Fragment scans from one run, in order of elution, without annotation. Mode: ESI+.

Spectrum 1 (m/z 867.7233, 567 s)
m/z	rel. int.
439.317	100
451.316	39
440.320	24
452.320	11
441.319	7
377.319	4

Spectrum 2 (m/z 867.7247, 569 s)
m/z	rel. int.
439.317	100
451.317	67
440.320	43
452.320	34
442.313	11
469.326	9
455.293	8
377.320	8
457.327	7
441.324	7
656.961	7
453.329	7
448.371	6
366.320	5

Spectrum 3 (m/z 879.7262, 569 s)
m/z	rel. int.
451.318	100
452.320	23
467.288	9
453.327	8
455.292	8
469.327	6

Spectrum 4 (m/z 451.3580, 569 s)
m/z	rel. int.
449.385	100
392.223	92
139.032	90
377.331	90
448.370	89
135.080	84
363.128	83
412.299	81
133.102	78
419.247	78
128.062	76
406.320	73
167.107	71
247.208	70

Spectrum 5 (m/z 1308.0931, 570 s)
m/z	rel. int.
451.317	100
879.646	32
452.321	31
880.647	20
881.654	10
453.321	7
467.285	6
455.294	4
469.329	4

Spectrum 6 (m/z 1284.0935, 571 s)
m/z	rel. int.
439.317	100
451.315	73
867.644	43
440.320	31
868.642	26
855.640	17
452.321	15
430.915	14
857.644	11
879.658	9
441.314	9
226.949	8
856.658	7
457.328	6

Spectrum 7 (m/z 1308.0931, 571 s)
m/z	rel. int.
451.317	100
879.643	56
452.319	54
880.648	21
881.647	7
469.328	7

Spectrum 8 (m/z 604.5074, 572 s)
m/z	rel. int.
420.307	100
421.309	43
504.362	21
122.017	19
179.098	17
402.297	15
505.366	15
392.310	15
136.035	14
109.014	14
290.165	14
602.442	13
422.317	12
601.425	12

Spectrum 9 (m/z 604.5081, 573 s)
m/z	rel. int.
420.308	100
421.312	24
504.365	7
207.134	5
109.014	4

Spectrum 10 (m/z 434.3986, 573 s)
m/z	rel. int.
332.249	100
432.385	65
355.196	50
321.226	39
379.331	39
191.108	38
325.036	36
149.020	35
283.121	35
284.261	34
322.869	34
354.187	34
176.080	32
186.982	31

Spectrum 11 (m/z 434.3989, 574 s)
m/z	rel. int.
332.255	100
431.340	15
353.190	13
288.920	12
184.887	11
171.015	11
194.097	11
355.208	10
207.096	10
187.148	9
346.792	9
97.065	9
208.127	9
283.117	9

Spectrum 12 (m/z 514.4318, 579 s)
m/z	rel. int.
330.240	100
207.137	37
331.244	33
414.297	16
415.300	8
328.224	7
350.309	7
512.381	7
329.242	6
511.389	6
226.952	6
358.300	6
485.851	6
208.142	5

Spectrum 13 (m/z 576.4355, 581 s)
m/z	rel. int.
392.272	100
574.416	99
348.258	92
188.100	81
233.154	77
333.273	75
397.012	75
460.283	71
165.090	69
332.255	68
469.311	68
374.175	67
507.373	67
273.181	65

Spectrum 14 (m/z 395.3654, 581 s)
m/z	rel. int.
377.319	100
378.321	54
157.101	25
393.208	22
195.115	18
209.129	16
155.084	15
223.145	13
181.099	12
183.113	10
210.132	10
235.147	9
196.768	7
251.175	7

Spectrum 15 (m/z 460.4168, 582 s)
m/z	rel. int.
235.133	100
457.280	52
387.382	41
330.235	39
390.306	37
438.114	37
137.094	36
190.946	36
199.114	36
331.259	35
450.654	35
231.138	34
283.259	34
308.297	33

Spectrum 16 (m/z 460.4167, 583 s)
m/z	rel. int.
421.305	100
457.325	97
347.233	96
105.071	93
441.367	93
393.199	91
195.116	90
425.095	88
396.242	80
398.273	78
331.220	77
94.977	74
158.959	74
263.167	72

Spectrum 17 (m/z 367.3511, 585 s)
m/z	rel. int.
145.102	100
106.071	76
184.891	70
144.074	66
288.157	60
160.123	53
228.952	52
297.179	49
365.282	49
159.116	48
254.216	48
365.137	48
201.164	45
214.965	44

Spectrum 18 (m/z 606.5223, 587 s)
m/z	rel. int.
420.307	100
421.310	24
504.369	9
422.315	7
604.431	5

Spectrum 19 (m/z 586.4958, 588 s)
m/z	rel. int.
402.297	100
403.298	31
404.311	22
486.355	13
406.368	9
583.425	8
487.359	8
584.361	6
470.362	6
553.378	6
331.252	5
407.368	5
332.992	5
225.939	5

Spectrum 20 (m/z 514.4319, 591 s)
m/z	rel. int.
330.240	100
207.135	28
331.244	25
414.296	8
208.138	6
511.351	6
512.674	5
332.247	4
415.298	4

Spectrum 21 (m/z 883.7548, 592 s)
m/z	rel. int.
453.334	100
454.335	32
455.339	10
471.345	9
397.341	7
252.879	6
456.347	6
379.337	5
452.482	5
456.990	5
453.232	4

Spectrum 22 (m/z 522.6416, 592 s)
m/z	rel. int.
453.336	100
460.378	44
364.321	40
196.085	38
454.339	36
520.406	34
184.890	34
195.086	32
125.016	31
390.346	31
193.090	30
347.260	30
519.377	30
391.291	29

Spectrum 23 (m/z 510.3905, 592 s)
m/z	rel. int.
330.239	100
508.581	72
207.134	52
508.338	34
414.299	16
507.398	15
507.317	14
380.358	13
232.126	13
350.304	13
508.379	13
503.753	12
508.868	12
488.210	12

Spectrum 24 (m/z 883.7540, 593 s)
m/z	rel. int.
453.333	100
454.337	33
455.340	14
495.350	8
456.840	6
226.949	5
449.373	5
462.348	5
477.182	5
376.188	5
447.391	4
367.370	4
486.847	4
380.346	4

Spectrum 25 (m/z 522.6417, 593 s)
m/z	rel. int.
453.332	100
454.335	38
520.576	28
519.338	27
488.330	23
520.415	19
519.379	19
90.976	17
238.103	16
330.276	14
454.283	14
132.992	14
480.274	14
252.155	13

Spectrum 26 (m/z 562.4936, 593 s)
m/z	rel. int.
560.429	100
376.282	80
362.924	74
234.140	72
559.384	64
222.088	55
173.080	51
185.063	51
451.327	50
472.308	50
208.990	50
430.919	49
158.965	48
171.115	47

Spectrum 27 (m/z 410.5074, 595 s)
m/z	rel. int.
395.326	100
147.119	84
273.184	82
239.185	80
167.103	69
165.174	68
371.163	65
329.209	64
330.241	64
185.132	61
140.991	59
184.076	59
114.092	58
198.130	58

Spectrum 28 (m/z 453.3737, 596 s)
m/z	rel. int.
450.391	100
413.263	70
228.233	65
319.298	65
439.352	56
430.330	50
268.301	49
406.842	49
102.090	44
192.103	43
291.100	42
365.316	42
147.124	41
289.097	41

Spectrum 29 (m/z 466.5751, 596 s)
m/z	rel. int.
330.264	100
447.314	91
456.326	90
464.305	85
463.334	80
404.357	67
314.267	65
167.149	63
424.319	63
404.133	62
241.088	61
448.310	59
116.037	58
263.163	58

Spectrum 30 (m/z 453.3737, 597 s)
m/z	rel. int.
414.293	100
422.256	100
416.330	96
306.905	95
319.289	95
329.075	91
293.202	89
133.083	82
140.999	82
413.279	80
125.972	79
184.209	79
382.969	79
401.349	79

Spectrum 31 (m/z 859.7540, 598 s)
m/z	rel. int.
441.333	100
442.337	39
226.951	7
444.339	6
466.528	5
320.867	5
433.270	4

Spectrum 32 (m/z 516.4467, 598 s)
m/z	rel. int.
330.238	100
331.237	34
207.135	15
441.326	13
414.299	13
415.307	12
137.059	12
512.946	10
114.094	8
479.418	8
209.153	8
299.110	8
446.990	7
513.392	7

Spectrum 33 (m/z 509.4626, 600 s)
m/z	rel. int.
407.312	100
408.315	45
365.301	37
491.404	36
465.329	29
395.310	26
366.306	21
441.331	20
507.327	18
466.331	17
396.316	15
406.310	13
492.415	10
113.019	10

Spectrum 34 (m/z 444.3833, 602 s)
m/z	rel. int.
330.242	100
409.348	47
391.341	46
442.340	42
441.332	33
331.243	24
226.955	22
257.191	22
302.245	22
344.254	22
407.334	22
427.354	21
262.882	20
426.343	20

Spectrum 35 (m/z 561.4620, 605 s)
m/z	rel. int.
233.114	100
273.182	44
234.120	41
459.308	36
375.283	31
559.437	30
360.286	21
173.074	20
558.564	20
233.184	19
249.179	18
461.342	17
137.064	16
441.293	16

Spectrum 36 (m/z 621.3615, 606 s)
m/z	rel. int.
312.324	100
561.281	98
562.296	54
313.329	44
533.255	29
547.281	26
593.266	26
158.967	21
619.381	21
461.230	20
460.221	20
594.304	19
353.870	15
340.377	15

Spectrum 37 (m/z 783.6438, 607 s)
m/z	rel. int.
393.297	100
413.265	54
394.300	23
414.269	18
395.303	8
301.139	6

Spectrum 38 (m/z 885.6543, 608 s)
m/z	rel. int.
495.299	100
413.265	42
496.301	32
491.392	9
497.304	8
494.565	8
414.270	8
306.240	6

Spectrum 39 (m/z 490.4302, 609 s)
m/z	rel. int.
306.240	100
207.136	22
307.243	21
413.265	13
390.297	8

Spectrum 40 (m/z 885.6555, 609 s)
m/z	rel. int.
495.298	100
496.299	50
494.558	41
413.264	34
306.239	32
491.390	32
307.244	23
490.384	21
414.267	20
492.395	17
495.568	15
301.140	8
208.142	7
496.574	6

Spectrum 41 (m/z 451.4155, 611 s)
m/z	rel. int.
413.267	100
414.268	30
339.346	14
338.338	13
207.096	11
239.151	10
275.184	9
413.052	9
449.248	9
125.060	9
433.374	9
336.295	8
347.248	8
413.347	8

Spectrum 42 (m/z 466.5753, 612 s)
m/z	rel. int.
352.320	100
463.307	96
353.325	89
427.290	75
332.265	69
463.778	68
142.162	67
464.314	64
141.979	63
422.302	63
130.156	60
463.418	60
265.961	59
372.322	59

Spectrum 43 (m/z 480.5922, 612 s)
m/z	rel. int.
334.269	100
394.274	100
394.248	97
437.336	92
396.257	88
192.067	83
364.331	83
165.018	80
383.304	80
212.051	75
381.366	74
153.995	69
412.995	69
226.948	68

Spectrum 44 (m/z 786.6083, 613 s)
m/z	rel. int.
784.562	100
360.325	90
453.333	85
226.951	74
784.059	65
361.320	47
447.908	43
765.936	43
344.222	42
515.804	42
333.157	42
785.060	41
184.068	40
255.150	39

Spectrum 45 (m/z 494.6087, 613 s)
m/z	rel. int.
378.336	100
492.408	54
491.412	49
379.341	45
226.951	28
114.090	22
158.966	22
306.238	22
453.329	21
492.555	19
286.046	18
114.129	17
361.311	17
307.241	16

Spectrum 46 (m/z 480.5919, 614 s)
m/z	rel. int.
413.264	100
337.746	88
425.387	88
292.195	77
263.163	75
232.186	74
181.065	72
378.341	72
128.146	71
478.537	71
122.098	69
230.104	68
384.947	66
251.165	63

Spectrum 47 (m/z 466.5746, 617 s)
m/z	rel. int.
427.279	100
463.289	86
295.213	45
464.283	45
242.284	41
243.299	41
289.242	40
405.294	40
255.172	39
332.253	39
201.130	38
180.000	37
464.476	37
184.895	36

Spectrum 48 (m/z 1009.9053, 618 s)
m/z	rel. int.
516.404	100
517.407	47
332.255	27
518.410	10
207.135	7
333.257	7

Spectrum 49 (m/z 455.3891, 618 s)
m/z	rel. int.
452.482	100
413.258	89
453.349	58
115.072	39
453.781	38
414.278	37
231.077	35
200.203	34
342.193	34
391.345	34
155.141	33
355.245	32
172.011	31
245.047	31

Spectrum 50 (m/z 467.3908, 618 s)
m/z	rel. int.
427.275	100
222.129	70
353.322	70
464.339	67
465.713	66
114.088	63
265.977	63
396.353	63
278.104	61
400.799	55
443.312	55
221.228	54
464.747	54
252.872	53

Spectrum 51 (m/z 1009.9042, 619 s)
m/z	rel. int.
516.401	100
332.255	69
517.406	37
207.135	21
518.407	13
416.308	11
333.257	10

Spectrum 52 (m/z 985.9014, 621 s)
m/z	rel. int.
516.400	100
492.401	96
332.255	77
306.238	69
517.405	42
494.561	38
226.951	31
493.410	29
333.257	20
362.924	14
416.321	14
307.247	13
390.288	12
137.046	11

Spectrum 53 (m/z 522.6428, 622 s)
m/z	rel. int.
334.261	100
378.335	73
320.864	69
184.890	67
519.405	59
97.065	55
520.588	54
388.847	51
419.323	50
211.145	48
322.212	48
420.340	47
332.256	46
351.855	46

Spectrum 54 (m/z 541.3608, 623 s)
m/z	rel. int.
378.337	100
379.342	36
427.208	25
114.091	23
301.139	10
96.080	9
380.346	8
263.158	8
428.208	8
97.083	7
481.287	6
99.083	5
281.066	4
443.230	4

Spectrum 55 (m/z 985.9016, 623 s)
m/z	rel. int.
516.400	100
306.240	90
492.402	59
332.255	54
517.404	43
494.564	31
493.400	29
333.259	26
226.950	24
307.241	18
378.336	18
207.136	13
390.298	12
158.960	11

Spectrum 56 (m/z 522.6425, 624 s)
m/z	rel. int.
455.349	100
334.257	54
332.253	44
333.258	42
378.335	42
456.354	35
520.420	31
520.579	26
379.345	23
388.849	22
457.353	20
519.406	18
320.861	18
456.844	17

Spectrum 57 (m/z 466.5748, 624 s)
m/z	rel. int.
96.082	100
352.324	75
153.070	74
463.276	73
419.340	63
360.305	62
448.417	59
225.072	58
252.189	58
252.883	58
365.281	58
205.192	57
201.964	56
214.224	56

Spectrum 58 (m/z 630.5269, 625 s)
m/z	rel. int.
400.318	100
446.321	38
401.321	36
447.324	15
402.321	13
448.330	11
158.965	11
430.910	9
226.947	9
362.922	9
550.437	8
628.918	7
332.259	7
136.112	6

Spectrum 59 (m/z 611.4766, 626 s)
m/z	rel. int.
609.445	100
576.367	62
122.095	59
226.946	55
570.427	54
194.067	46
214.154	42
157.123	41
158.022	41
183.062	41
118.122	40
493.318	40
506.574	40
211.099	39

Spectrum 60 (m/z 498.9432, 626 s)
m/z	rel. int.
455.346	100
226.952	73
362.926	41
496.578	27
456.350	26
158.964	23
378.336	18
497.334	15
457.356	13
495.571	12
227.953	9
229.073	9
379.339	9
402.311	9

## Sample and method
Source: Cyanobacteria
Instrument: maXis
Preparation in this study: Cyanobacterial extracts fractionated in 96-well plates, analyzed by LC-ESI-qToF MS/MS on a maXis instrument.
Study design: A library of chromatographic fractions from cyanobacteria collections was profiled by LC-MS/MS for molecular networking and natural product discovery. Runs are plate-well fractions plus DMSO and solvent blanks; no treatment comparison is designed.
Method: LC-ESI-qToF MS/MS, maXis
Project: Cyanobacteria
